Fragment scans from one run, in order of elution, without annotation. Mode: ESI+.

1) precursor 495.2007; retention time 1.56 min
{"peak_list": [[181.096, 68], [225.081, 54], [294.022, 46], [305.069, 65], [326.104, 74], [337.037, 111], [337.108, 1000], [338.102, 376], [339.119, 77], [339.177, 51], [452.030, 43], [469.318, 46], [475.119, 109], [476.175, 42]]}

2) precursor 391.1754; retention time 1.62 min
{"peak_list": [[113.133, 131], [160.067, 167], [181.085, 268], [217.001, 187], [227.115, 146], [233.079, 1000], [234.086, 217], [237.091, 134], [300.141, 129], [330.107, 169], [333.105, 124], [337.087, 136], [345.992, 121], [373.186, 126]]}

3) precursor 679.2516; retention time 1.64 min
{"peak_list": [[244.103, 27], [337.049, 29], [337.104, 471], [338.107, 129], [365.137, 1000], [366.135, 205], [367.142, 58]]}

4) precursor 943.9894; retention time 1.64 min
{"peak_list": [[168.010, 92], [205.072, 105], [337.100, 59], [379.052, 123], [443.503, 99], [521.316, 72], [525.985, 73], [528.038, 83], [562.868, 64], [584.150, 57], [765.116, 57], [769.216, 57], [808.866, 148], [943.993, 1000]]}

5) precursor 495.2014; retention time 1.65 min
{"peak_list": [[162.995, 92], [220.005, 104], [233.078, 92], [283.069, 94], [285.101, 97], [337.029, 97], [337.107, 1000], [338.067, 196], [338.108, 255], [339.055, 119], [339.102, 87], [356.233, 109], [404.145, 86], [470.962, 92]]}

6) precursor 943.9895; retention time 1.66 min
{"peak_list": [[262.042, 100], [304.994, 110], [337.971, 164], [352.745, 125], [373.154, 117], [508.190, 122], [530.092, 120], [531.112, 166], [565.919, 105], [670.052, 83], [679.184, 115], [713.175, 108], [928.417, 83], [943.997, 1000]]}

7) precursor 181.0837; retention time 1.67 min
{"peak_list": [[159.970, 1000], [175.162, 200], [177.987, 122]]}

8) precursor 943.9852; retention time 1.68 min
{"peak_list": [[95.011, 80], [287.094, 46], [314.883, 69], [342.906, 76], [373.179, 71], [416.026, 89], [483.115, 94], [564.071, 99], [595.187, 34], [734.091, 27], [882.996, 71], [912.281, 41], [929.250, 34], [943.981, 1000]]}

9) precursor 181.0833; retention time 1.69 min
{"peak_list": [[141.948, 183], [159.975, 275], [162.971, 63], [164.991, 176], [177.980, 194], [181.086, 1000]]}

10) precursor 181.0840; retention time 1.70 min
{"peak_list": [[138.075, 122], [159.953, 115], [163.149, 89], [164.053, 115], [181.080, 1000]]}

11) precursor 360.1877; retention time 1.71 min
{"peak_list": [[105.033, 169], [144.098, 180], [160.098, 153], [163.038, 118], [163.076, 1000], [164.078, 226], [199.057, 132], [213.080, 102], [213.150, 121], [233.079, 132], [260.049, 105], [316.188, 352], [342.104, 231], [358.239, 116]]}

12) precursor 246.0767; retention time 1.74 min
{"peak_list": [[113.040, 764], [153.126, 778], [160.041, 792], [160.978, 681], [169.039, 806], [175.083, 833], [175.110, 695], [199.067, 973], [207.035, 542], [216.166, 708], [219.116, 625], [227.148, 1000], [228.132, 556], [228.158, 667]]}

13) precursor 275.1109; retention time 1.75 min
{"peak_list": [[121.054, 178], [158.122, 169], [167.120, 124], [190.089, 92], [228.135, 245], [230.964, 108], [247.127, 137], [257.193, 54], [273.074, 143], [273.129, 153], [273.150, 115], [275.109, 1000]]}

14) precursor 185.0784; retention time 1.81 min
{"peak_list": [[84.962, 451], [101.067, 538], [121.102, 659], [125.095, 429], [130.082, 527], [134.040, 626], [138.091, 385], [139.056, 494], [158.060, 1000], [158.973, 319], [166.007, 253], [166.037, 472], [166.053, 517], [167.046, 802]]}

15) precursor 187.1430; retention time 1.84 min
{"peak_list": [[112.107, 59], [130.121, 48], [135.088, 60], [152.104, 101], [153.112, 61], [158.046, 17], [163.941, 32], [168.113, 55], [171.105, 75], [187.144, 1000]]}

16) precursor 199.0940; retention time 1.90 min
{"peak_list": [[95.079, 412], [153.070, 534], [163.943, 122], [167.031, 382], [169.132, 168], [172.067, 382], [180.068, 366], [181.034, 282], [181.085, 1000], [183.101, 572]]}

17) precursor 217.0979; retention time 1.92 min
{"peak_list": [[144.059, 180], [144.081, 86], [153.020, 162], [155.108, 166], [170.154, 122], [171.175, 79], [183.098, 1000], [197.006, 183], [198.099, 151], [200.126, 169], [201.097, 155], [201.118, 248], [215.017, 173], [217.097, 723]]}

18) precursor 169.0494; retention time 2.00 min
{"peak_list": [[109.028, 131], [109.067, 54], [111.010, 59], [111.031, 35], [126.032, 100], [127.038, 53], [140.110, 34], [141.051, 106], [151.077, 49], [158.976, 38], [169.047, 1000]]}

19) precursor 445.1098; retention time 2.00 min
{"peak_list": [[86.095, 109], [115.053, 91], [132.105, 101], [139.087, 103], [207.070, 101], [233.076, 382], [233.128, 98], [245.194, 128], [265.150, 150], [272.152, 98], [324.082, 97], [345.083, 92], [443.163, 107], [445.106, 1000]]}

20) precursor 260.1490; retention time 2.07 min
{"peak_list": [[100.039, 343], [126.092, 151], [146.043, 420], [148.042, 142], [168.140, 132], [186.110, 142], [189.123, 148], [207.095, 148], [214.146, 178], [215.138, 185], [238.038, 142], [241.160, 253], [241.200, 155], [260.150, 1000]]}

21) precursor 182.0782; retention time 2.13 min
{"peak_list": [[91.037, 439], [95.090, 495], [97.067, 533], [120.095, 719], [123.072, 383], [125.055, 374], [138.041, 794], [153.055, 495], [156.145, 308], [157.974, 551], [159.956, 318], [159.967, 392], [165.089, 1000]]}

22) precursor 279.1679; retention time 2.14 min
{"peak_list": [[105.031, 614], [105.069, 819], [121.011, 903], [125.099, 590], [129.101, 627], [147.114, 928], [147.979, 662], [148.000, 1000], [155.198, 602], [159.113, 843], [186.109, 639], [215.123, 808], [233.112, 699], [261.212, 819]]}

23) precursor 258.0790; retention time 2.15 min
{"peak_list": [[91.053, 46], [105.070, 401], [125.979, 43], [126.021, 1000], [133.060, 91], [146.048, 39], [154.123, 36], [175.114, 37], [196.123, 45], [214.105, 36], [235.045, 41], [240.123, 43], [240.152, 59], [256.123, 48]]}

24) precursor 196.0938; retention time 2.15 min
{"peak_list": [[76.040, 228], [125.032, 150], [179.056, 236], [179.072, 181], [196.092, 1000]]}

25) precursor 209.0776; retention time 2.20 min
{"peak_list": [[95.045, 69], [105.027, 44], [122.110, 53], [149.036, 74], [149.067, 94], [181.086, 72], [193.120, 57], [197.007, 51], [197.229, 57], [209.077, 1000]]}

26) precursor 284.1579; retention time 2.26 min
{"peak_list": [[107.089, 239], [114.057, 269], [127.111, 224], [129.092, 276], [180.092, 269], [182.114, 310], [183.106, 287], [187.148, 284], [209.064, 437], [234.065, 243], [265.153, 239], [280.070, 410], [282.179, 261], [284.154, 1000]]}

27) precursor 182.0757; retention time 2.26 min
{"peak_list": [[105.035, 96], [115.987, 116], [135.034, 220], [155.126, 113], [159.966, 209], [163.038, 101], [163.077, 171], [182.080, 1000]]}

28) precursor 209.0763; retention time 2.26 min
{"peak_list": [[93.059, 360], [97.093, 385], [109.067, 323], [121.063, 584], [143.005, 224], [149.055, 882], [149.089, 410], [163.125, 304], [177.064, 329], [190.109, 634], [191.086, 286], [194.053, 1000]]}

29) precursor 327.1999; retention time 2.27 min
{"peak_list": [[86.099, 64], [89.060, 96], [107.031, 61], [107.049, 81], [130.091, 64], [133.086, 343], [167.096, 65], [177.114, 279], [181.074, 62], [280.071, 91], [283.025, 64], [283.160, 109], [325.154, 79], [327.199, 1000]]}

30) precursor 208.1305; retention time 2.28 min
{"peak_list": [[109.062, 153], [135.082, 134], [143.031, 214], [162.129, 192], [172.117, 167], [186.904, 186], [190.097, 129], [190.128, 337], [191.106, 112], [208.128, 1000]]}

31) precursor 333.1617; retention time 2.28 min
{"peak_list": [[96.087, 153], [100.029, 102], [105.034, 124], [146.045, 189], [147.042, 92], [149.058, 1000], [150.063, 156], [185.124, 91], [188.148, 82], [215.120, 104], [228.188, 101], [230.054, 104], [250.829, 88], [331.212, 82]]}

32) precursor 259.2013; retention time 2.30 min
{"peak_list": [[100.042, 221], [105.061, 127], [110.048, 124], [116.073, 132], [125.097, 127], [143.116, 115], [146.047, 1000], [169.143, 144], [190.120, 119], [195.148, 139], [200.092, 105], [214.145, 331], [240.110, 146], [242.143, 132]]}

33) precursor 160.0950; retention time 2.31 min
{"peak_list": [[114.092, 511], [123.082, 43], [141.050, 180], [141.091, 158], [153.961, 217], [160.094, 1000]]}

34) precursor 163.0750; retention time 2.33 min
{"peak_list": [[105.036, 332], [106.025, 142], [131.045, 146], [158.064, 48], [163.078, 1000]]}

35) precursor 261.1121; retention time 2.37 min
{"peak_list": [[98.094, 360], [100.070, 437], [114.062, 302], [120.084, 1000], [140.105, 369], [146.044, 293], [180.009, 324], [184.136, 680], [198.146, 419], [215.118, 441], [216.155, 302], [243.126, 509], [244.165, 374], [244.188, 365]]}

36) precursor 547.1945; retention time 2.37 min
{"peak_list": [[129.085, 39], [171.070, 42], [186.081, 40], [233.081, 119], [243.121, 61], [244.084, 47], [269.087, 40], [336.991, 70], [337.046, 117], [337.101, 1000], [338.108, 269], [365.092, 48], [365.131, 163], [544.206, 39]]}

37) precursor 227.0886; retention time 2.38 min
{"peak_list": [[99.042, 46], [107.043, 40], [121.054, 42], [149.051, 63], [155.060, 83], [173.081, 46], [177.070, 43], [181.049, 273], [182.052, 55], [185.046, 41], [209.056, 48], [209.085, 88], [209.152, 67], [227.088, 1000]]}

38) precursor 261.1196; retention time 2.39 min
{"peak_list": [[86.060, 793], [97.069, 631], [120.057, 1000], [120.078, 956], [123.067, 604], [148.038, 604], [225.041, 685], [242.171, 910], [243.110, 982], [243.157, 685], [244.126, 838], [244.152, 910], [259.151, 937], [259.191, 730]]}

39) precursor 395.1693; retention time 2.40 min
{"peak_list": [[209.081, 155], [211.093, 28], [225.074, 21], [237.108, 22], [393.211, 1000]]}

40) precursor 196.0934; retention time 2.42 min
{"peak_list": [[114.026, 56], [121.061, 38], [179.074, 107], [196.097, 1000]]}

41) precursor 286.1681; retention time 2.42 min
{"peak_list": [[125.051, 68], [167.074, 214], [172.059, 1000], [173.073, 97], [188.094, 149], [191.097, 68], [213.114, 139], [221.073, 65], [240.160, 210], [241.165, 70], [242.173, 80], [267.139, 66], [267.265, 83], [268.158, 68]]}

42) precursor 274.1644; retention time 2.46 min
{"peak_list": [[109.068, 155], [114.048, 157], [128.067, 184], [174.077, 406], [188.091, 162], [195.027, 193], [208.158, 162], [228.157, 348], [229.102, 155], [233.966, 164], [256.174, 275], [259.126, 220], [272.160, 266], [274.164, 1000]]}

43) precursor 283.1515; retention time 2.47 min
{"peak_list": [[85.102, 53], [95.069, 56], [95.081, 41], [110.063, 49], [111.082, 45], [118.085, 42], [150.135, 52], [223.121, 45], [244.161, 42], [264.137, 57], [266.135, 50], [267.190, 47], [281.136, 87], [283.151, 1000]]}

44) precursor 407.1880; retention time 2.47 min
{"peak_list": [[180.100, 271], [194.061, 326], [211.139, 432], [224.126, 267], [233.078, 411], [238.916, 263], [249.112, 1000], [296.089, 280], [326.160, 275], [340.114, 305], [349.155, 271], [360.201, 305], [368.068, 331], [387.100, 297]]}

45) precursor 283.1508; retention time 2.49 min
{"peak_list": [[85.105, 92], [115.084, 65], [125.112, 60], [181.072, 67], [184.109, 87], [199.141, 64], [215.019, 59], [235.118, 61], [254.073, 70], [264.250, 63], [265.103, 79], [265.143, 216], [281.134, 72], [283.149, 1000]]}

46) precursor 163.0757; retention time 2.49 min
{"peak_list": [[105.004, 112], [105.032, 284], [106.054, 37], [123.040, 163], [163.072, 1000]]}

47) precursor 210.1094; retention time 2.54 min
{"peak_list": [[99.038, 158], [105.036, 616], [105.069, 160], [119.089, 181], [129.056, 181], [149.056, 1000], [151.063, 125], [153.083, 186], [167.068, 183], [172.071, 204], [193.089, 193], [193.133, 109], [193.160, 135], [210.106, 682]]}

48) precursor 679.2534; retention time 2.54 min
{"peak_list": [[337.104, 470], [338.105, 126], [365.137, 1000], [366.137, 308], [367.143, 47]]}

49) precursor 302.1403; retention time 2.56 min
{"peak_list": [[118.086, 179], [167.107, 158], [187.098, 179], [194.078, 141], [225.094, 782], [226.096, 221], [227.095, 126], [238.174, 180], [243.167, 165], [256.188, 519], [284.186, 180], [285.110, 794], [286.119, 124], [302.138, 1000]]}

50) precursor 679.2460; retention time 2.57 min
{"peak_list": [[181.084, 22], [229.920, 22], [320.150, 21], [337.105, 523], [338.078, 36], [338.104, 72], [339.092, 22], [365.134, 1000], [366.071, 49], [366.137, 399], [367.115, 27], [367.152, 37], [551.248, 22], [677.256, 25]]}

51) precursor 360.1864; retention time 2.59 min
{"peak_list": [[156.065, 298], [163.036, 244], [163.076, 1000], [181.047, 298], [189.090, 229], [212.098, 213], [228.157, 213], [296.183, 232], [309.065, 216], [314.197, 279], [343.158, 232], [358.105, 267], [358.205, 378], [358.238, 387]]}

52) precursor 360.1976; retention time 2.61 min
{"peak_list": [[116.072, 54], [128.072, 243], [133.108, 54], [163.041, 118], [163.074, 613], [164.074, 123], [167.077, 70], [174.074, 271], [193.081, 88], [202.141, 59], [315.203, 82], [329.126, 68], [358.185, 67], [360.201, 1000]]}

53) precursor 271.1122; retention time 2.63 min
{"peak_list": [[91.056, 212], [95.084, 286], [136.071, 364], [140.074, 385], [165.056, 229], [199.972, 251], [211.083, 281], [227.098, 286], [246.983, 229], [247.029, 1000], [254.168, 273], [255.184, 273], [269.135, 234], [269.156, 242]]}

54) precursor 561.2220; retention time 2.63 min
{"peak_list": [[127.052, 41], [207.049, 37], [213.049, 41], [231.055, 89], [249.061, 133], [264.145, 36], [337.105, 198], [365.135, 52], [385.169, 42], [386.137, 40], [386.864, 36], [387.130, 1000], [388.129, 201], [559.302, 58]]}

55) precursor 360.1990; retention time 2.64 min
{"peak_list": [[105.033, 81], [127.081, 132], [129.107, 80], [149.135, 79], [163.073, 1000], [164.077, 108], [174.077, 100], [180.021, 74], [199.083, 75], [218.101, 108], [284.149, 76], [342.123, 79], [358.207, 84], [360.202, 325]]}

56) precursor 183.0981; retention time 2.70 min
{"peak_list": [[99.046, 63], [119.080, 71], [123.042, 30], [136.079, 72], [139.109, 74], [159.972, 61], [164.076, 40], [165.096, 58], [167.110, 85], [183.095, 1000]]}

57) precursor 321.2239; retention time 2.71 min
{"peak_list": [[125.098, 304], [126.107, 314], [143.101, 1000], [158.989, 247], [161.051, 240], [161.119, 498], [167.063, 403], [183.036, 286], [190.053, 254], [208.101, 240], [231.098, 367], [271.046, 233], [279.157, 336], [319.112, 258]]}

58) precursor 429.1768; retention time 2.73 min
{"peak_list": [[131.081, 185], [185.065, 230], [199.070, 193], [215.174, 241], [221.078, 1000], [222.083, 261], [230.081, 486], [231.075, 205], [233.076, 429], [233.110, 281], [251.123, 833], [258.158, 196], [267.154, 378], [427.227, 338]]}

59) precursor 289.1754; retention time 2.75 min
{"peak_list": [[94.066, 234], [162.106, 163], [174.075, 171], [175.050, 174], [181.121, 149], [187.081, 231], [230.164, 166], [253.185, 140], [254.175, 177], [271.205, 140], [272.168, 180], [273.172, 169], [287.164, 140], [289.177, 1000]]}

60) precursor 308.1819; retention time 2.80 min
{"peak_list": [[107.044, 87], [141.005, 91], [161.075, 93], [164.110, 111], [167.090, 96], [184.114, 93], [190.102, 96], [208.038, 91], [245.126, 104], [255.053, 96], [292.176, 91], [306.137, 96], [306.214, 217], [308.180, 1000]]}

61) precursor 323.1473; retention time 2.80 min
{"peak_list": [[102.047, 74], [109.065, 75], [114.069, 139], [115.998, 76], [121.064, 100], [130.068, 107], [201.108, 72], [215.011, 72], [222.079, 124], [259.144, 79], [286.218, 79], [290.187, 78], [305.137, 125], [323.147, 1000]]}

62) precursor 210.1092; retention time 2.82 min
{"peak_list": [[84.951, 43], [90.949, 78], [99.046, 53], [105.032, 197], [105.070, 79], [140.109, 55], [149.062, 372], [150.059, 56], [176.064, 90], [183.134, 51], [193.128, 83], [197.004, 80], [200.104, 92], [210.110, 1000]]}

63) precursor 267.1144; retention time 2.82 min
{"peak_list": [[114.062, 139], [159.078, 156], [187.070, 185], [191.111, 121], [204.074, 167], [208.108, 117], [231.147, 259], [248.123, 187], [249.053, 150], [249.110, 1000], [250.082, 133], [250.117, 130], [265.112, 147], [267.116, 687]]}

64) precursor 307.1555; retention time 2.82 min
{"peak_list": [[177.089, 79], [200.082, 88], [208.143, 120], [209.148, 125], [228.135, 127], [231.099, 77], [244.128, 77], [250.136, 94], [274.165, 83], [288.181, 83], [291.097, 85], [305.162, 82], [305.218, 116], [307.151, 1000]]}

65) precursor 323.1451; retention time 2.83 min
{"peak_list": [[97.076, 724], [169.087, 581], [183.087, 762], [199.062, 590], [232.164, 638], [239.220, 581], [275.117, 657], [278.181, 590], [287.154, 581], [304.203, 619], [307.179, 895], [321.129, 619], [321.194, 1000], [321.239, 657]]}

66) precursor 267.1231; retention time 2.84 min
{"peak_list": [[130.065, 38], [159.081, 47], [167.066, 54], [175.079, 45], [187.077, 72], [204.063, 35], [204.082, 33], [210.132, 28], [219.105, 48], [249.111, 1000], [250.023, 35], [250.062, 30], [250.119, 106], [251.161, 37]]}

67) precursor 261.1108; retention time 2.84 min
{"peak_list": [[84.079, 132], [100.069, 108], [182.011, 122], [207.137, 104], [208.147, 132], [209.156, 98], [214.143, 351], [215.088, 98], [232.074, 126], [242.136, 423], [243.130, 407], [244.166, 150], [259.194, 214], [261.110, 1000]]}

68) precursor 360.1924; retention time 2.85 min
{"peak_list": [[105.059, 87], [128.070, 168], [161.058, 137], [162.064, 113], [163.076, 1000], [174.078, 448], [302.222, 94], [314.199, 222], [325.126, 85], [326.160, 83], [340.172, 92], [341.183, 79], [358.185, 113], [358.214, 120]]}

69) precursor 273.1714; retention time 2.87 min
{"peak_list": [[95.083, 139], [132.100, 145], [143.062, 183], [156.082, 180], [156.106, 137], [167.090, 158], [171.086, 150], [181.124, 134], [218.192, 142], [228.166, 145], [229.191, 161], [253.191, 309], [256.179, 150], [273.167, 1000]]}

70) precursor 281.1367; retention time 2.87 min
{"peak_list": [[97.989, 305], [110.025, 360], [111.042, 305], [124.114, 411], [146.077, 360], [153.160, 305], [181.045, 1000], [183.083, 396], [234.102, 310], [235.171, 462], [237.011, 335], [265.098, 294], [265.120, 365], [279.136, 371]]}

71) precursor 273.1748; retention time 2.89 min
{"peak_list": [[155.102, 773], [156.086, 1000], [167.100, 666], [168.170, 853], [177.075, 653], [178.960, 640], [208.131, 720], [211.184, 666], [215.018, 920], [218.158, 706], [226.081, 800], [228.122, 706], [251.042, 653], [256.160, 946]]}

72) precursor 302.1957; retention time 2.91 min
{"peak_list": [[90.062, 293], [121.037, 336], [137.052, 306], [169.026, 267], [175.054, 259], [177.085, 246], [182.082, 276], [188.088, 1000], [218.990, 250], [225.102, 414], [242.091, 297], [256.191, 565], [283.165, 259], [285.126, 323]]}

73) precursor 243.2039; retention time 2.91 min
{"peak_list": [[95.091, 56], [97.028, 49], [99.077, 59], [130.121, 56], [139.082, 56], [149.094, 68], [166.056, 54], [173.129, 60], [191.111, 73], [199.137, 57], [224.101, 51], [226.147, 66], [228.133, 59], [243.203, 1000]]}

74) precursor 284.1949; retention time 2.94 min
{"peak_list": [[105.029, 638], [109.101, 610], [155.091, 600], [175.109, 762], [225.035, 1000], [233.051, 610], [234.137, 867], [252.184, 724], [254.114, 848], [265.145, 686], [265.250, 695], [267.149, 971], [272.132, 600], [282.196, 600]]}

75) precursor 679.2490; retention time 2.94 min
{"peak_list": [[181.048, 52], [291.149, 36], [313.121, 35], [337.044, 95], [337.100, 548], [338.106, 87], [365.136, 1000], [366.096, 86], [366.143, 221], [367.155, 87], [417.171, 34], [540.214, 33], [619.281, 36], [677.248, 55]]}

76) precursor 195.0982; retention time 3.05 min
{"peak_list": [[166.082, 93], [168.103, 87], [176.073, 99], [177.120, 109], [179.105, 63], [195.097, 1000]]}

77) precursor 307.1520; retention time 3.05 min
{"peak_list": [[95.051, 396], [125.096, 431], [140.071, 507], [151.133, 577], [153.023, 382], [175.059, 389], [199.175, 389], [215.071, 438], [223.094, 424], [273.192, 507], [278.067, 514], [290.213, 549], [305.126, 1000], [305.176, 507]]}

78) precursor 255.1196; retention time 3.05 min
{"peak_list": [[95.084, 94], [120.088, 107], [132.034, 101], [158.072, 145], [163.080, 96], [163.148, 130], [201.091, 92], [208.173, 141], [209.131, 113], [209.177, 147], [238.070, 122], [239.119, 124], [239.184, 128], [255.116, 1000]]}

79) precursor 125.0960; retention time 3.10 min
{"peak_list": [[81.060, 91], [97.103, 116], [125.094, 1000]]}

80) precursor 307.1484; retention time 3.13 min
{"peak_list": [[113.003, 25], [121.060, 37], [158.107, 30], [160.096, 27], [162.103, 26], [177.078, 33], [194.084, 62], [234.196, 28], [288.167, 32], [290.202, 51], [305.114, 51], [305.153, 33], [305.183, 54], [307.153, 1000]]}

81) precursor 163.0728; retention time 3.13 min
{"peak_list": [[105.033, 361], [106.037, 147], [163.073, 1000]]}

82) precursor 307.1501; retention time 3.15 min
{"peak_list": [[156.084, 28], [162.121, 32], [166.092, 49], [193.004, 32], [194.074, 32], [211.114, 40], [249.156, 32], [288.128, 49], [289.137, 32], [291.132, 42], [305.137, 57], [305.209, 30], [305.248, 61], [307.148, 1000]]}

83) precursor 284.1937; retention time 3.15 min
{"peak_list": [[98.110, 102], [114.068, 319], [129.050, 107], [129.095, 98], [130.086, 101], [131.118, 105], [137.093, 152], [143.104, 100], [152.810, 103], [195.179, 134], [234.160, 120], [252.172, 479], [265.134, 97], [284.194, 1000]]}

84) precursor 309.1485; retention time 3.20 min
{"peak_list": [[99.087, 87], [107.083, 86], [139.064, 96], [155.098, 99], [163.078, 86], [179.109, 87], [189.107, 143], [194.103, 87], [245.096, 86], [291.124, 302], [292.134, 155], [293.212, 94], [307.157, 190], [309.151, 1000]]}

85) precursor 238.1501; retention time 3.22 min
{"peak_list": [[91.055, 70], [105.025, 54], [114.056, 67], [133.092, 62], [163.000, 71], [163.076, 381], [165.085, 55], [179.103, 63], [203.100, 56], [205.055, 74], [207.067, 76], [217.126, 63], [220.097, 67], [238.149, 1000]]}

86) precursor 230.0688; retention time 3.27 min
{"peak_list": [[105.033, 1000], [106.033, 85], [149.057, 89], [150.065, 167], [160.990, 233], [162.995, 106], [178.995, 143], [197.009, 155], [199.993, 83], [207.051, 196], [212.098, 190], [215.019, 542], [216.015, 89], [230.069, 421]]}

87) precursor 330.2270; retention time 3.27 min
{"peak_list": [[144.094, 129], [149.063, 140], [156.114, 64], [163.067, 55], [211.093, 67], [270.200, 85], [284.218, 60], [312.169, 56], [312.220, 61], [313.252, 64], [328.187, 92], [328.225, 55], [328.250, 134], [330.226, 1000]]}

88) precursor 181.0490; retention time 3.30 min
{"peak_list": [[121.038, 1000], [123.119, 803], [133.077, 910], [137.095, 946], [156.138, 821], [166.880, 679]]}

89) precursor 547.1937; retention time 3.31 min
{"peak_list": [[233.080, 129], [233.126, 22], [337.104, 1000], [338.108, 243], [365.138, 26]]}

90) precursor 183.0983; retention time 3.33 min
{"peak_list": [[97.970, 351], [113.064, 631], [137.099, 947], [159.937, 825], [161.089, 842], [164.114, 1000], [167.080, 597], [179.020, 807]]}

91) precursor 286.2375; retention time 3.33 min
{"peak_list": [[100.114, 295], [105.038, 114], [112.073, 115], [114.063, 119], [141.088, 115], [156.100, 143], [198.213, 141], [218.085, 112], [220.167, 114], [224.218, 125], [242.131, 135], [251.122, 119], [268.131, 108], [286.235, 1000]]}

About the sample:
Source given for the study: environmental samples
Acquired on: maXis
Study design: Soil swabs were collected near human cadavers placed outdoors at three facilities across four seasons to follow metabolite changes during decomposition. Blank swabs and solvent blanks were included.
Method: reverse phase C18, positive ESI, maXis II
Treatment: cadaver decomposition
Material: soil swab near human cadaver
Setting: semi-arid steppe facility
Title: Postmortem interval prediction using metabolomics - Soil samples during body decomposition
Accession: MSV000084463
